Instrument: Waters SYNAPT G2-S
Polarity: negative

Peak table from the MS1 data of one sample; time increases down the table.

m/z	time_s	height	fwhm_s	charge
221.080	280	2.2e2	5	-
284.931	281	3.6e2	45	-
565.805	281	2.7e2	37	-
528.822	281	2.5e2	26	-
210.949	281	2.0e2	26	-
465.847	282	3.4e2	7	-
237.871	282	2.4e2	67	-
452.882	282	2.3e2	8	-
292.988	282	2.2e2	7	-
557.786	282	2.2e2	6	-
442.893	283	4.2e2	19	-
453.928	283	3.9e2	8	-
543.821	283	2.4e2	21	-
261.846	283	2.2e2	9	-
146.938	283	2.1e2	15	-
102.971	284	3.6e2	85	-
245.878	284	2.4e2	18	-
323.221	284	2.3e2	11	-
459.829	284	2.2e2	8	-
806.781	284	1.9e2	15	-
322.907	285	3.9e2	5	-
430.837	285	3.8e2	12	-
507.807	285	3.3e2	33	-
279.235	285	3.0e2	8	-
176.961	285	2.9e2	16	-
460.835	285	2.3e2	14	-
602.837	285	2.3e2	14	-
686.815	286	2.9e2	20	-
550.837	286	2.7e2	15	-
796.835	286	2.0e2	31	-
167.918	288	4.4e2	39	-
246.921	288	3.4e2	17	-
792.857	288	2.8e2	85	-
254.927	288	2.6e2	17	-
276.946	288	2.0e2	8	-
308.916	289	2.8e2	8	-
240.929	289	2.8e2	10	-
390.890	289	1.9e2	21	-
589.900	290	3.0e2	29	-
303.233	290	2.3e2	52	-
226.965	290	2.0e2	20	-
304.914	291	1.2e3	140	-
534.877	291	3.1e2	20	-
290.885	291	2.9e2	15	-
323.855	291	2.5e2	26	-
738.794	291	2.2e2	24	-
394.889	292	4.2e2	33	-
489.804	292	2.5e2	10	-
225.870	292	2.0e2	33	-
244.880	293	3.8e2	8	-
502.906	293	3.5e2	38	-
602.864	293	3.4e2	16	-
324.899	293	2.5e2	15	-
528.824	293	2.4e2	12	-
578.867	293	2.3e2	45	-
232.914	293	2.1e2	17	-
254.916	294	5.1e2	9	-
618.827	294	3.1e2	25	-
476.843	294	2.2e2	11	-
323.219	294	2.1e2	13	-
429.829	294	2.1e2	10	-
612.814	294	2.0e2	24	-
379.921	295	3.3e2	69	-
214.914	295	2.6e2	23	-
462.153	295	2.4e2	10	-
380.919	295	2.2e2	9	-
466.879	295	2.2e2	10	-
579.773	295	2.1e2	16	-
502.892	296	3.7e2	8	-
228.892	296	2.2e2	35	-
722.828	297	4.3e2	9	-
113.989	297	3.6e2	39	-
597.779	297	2.9e2	22	-
150.938	297	2.5e2	26	-
408.851	297	2.3e2	17	-
451.883	297	2.2e2	29	-
116.929	297	2.1e2	18	-
318.951	297	2.0e2	18	-
222.961	299	3.6e2	11	-
210.905	299	2.5e2	20	-
365.884	299	2.5e2	11	-
488.895	299	2.2e2	10	-
207.012	300	7.4e2	7	-
508.877	300	3.2e2	23	-
557.791	300	2.9e2	21	-
566.811	300	2.9e2	21	-
354.924	300	2.2e2	18	-
444.865	301	4.6e2	39	-
280.967	301	3.0e2	36	-
626.872	301	2.7e2	12	-
439.820	302	2.6e2	26	-
184.877	302	2.6e2	42	-
754.798	302	2.5e2	32	-
254.906	302	2.4e2	32	-
796.828	302	2.1e2	9	-
514.892	303	1.4e3	252	1
576.862	303	3.4e2	11	-
550.847	303	2.7e2	9	-
308.917	303	2.5e2	17	-
279.233	303	2.5e2	16	-
